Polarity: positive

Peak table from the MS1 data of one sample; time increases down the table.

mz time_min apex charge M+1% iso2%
287.113 11.53 2.6e1 - - -
1077.404 11.53 2.3e1 - - -
128.957 11.53 2.0e1 - - -
993.519 11.54 4.6e1 1 37 -
288.617 11.54 3.0e1 - - -
985.479 11.54 2.6e1 - - -
508.227 11.54 2.5e1 - - -
632.155 11.54 2.3e1 - - -
576.207 11.54 1.9e1 - - -
1047.501 11.54 1.8e1 - - -
541.221 11.54 1.7e1 - - -
505.219 11.55 6.7e1 - - -
489.222 11.55 4.7e1 - - -
561.232 11.55 2.8e1 - - -
1078.415 11.55 2.6e1 - - -
139.989 11.55 2.5e1 - - -
413.188 11.55 2.4e1 - - -
1076.386 11.55 1.8e1 - - -
490.231 11.55 1.6e1 - - -
619.207 11.56 3.6e1 - - -
423.254 11.56 2.7e1 - - -
278.611 11.56 1.6e1 - - -
243.205 11.57 4.2e1 - - -
100.513 11.57 2.5e1 - - -
111.526 11.57 2.1e1 - - -
311.020 11.57 1.6e1 - - -
553.241 11.58 4.3e1 - - -
544.744 11.58 4.2e1 - - -
619.219 11.58 3.3e1 - - -
1087.453 11.58 1.8e1 - - -
115.968 11.58 1.7e1 - - -
568.196 11.59 6.4e1 - - -
515.288 11.59 6.2e1 - - -
405.242 11.59 2.2e1 - - -
1040.599 11.59 1.7e1 - - -
635.161 11.59 4.2e1 - - -
545.756 11.59 4.0e1 - - -
617.209 11.59 1.8e1 - - -
1076.412 11.59 1.5e1 - - -
802.878 11.59 1.5e1 - - -
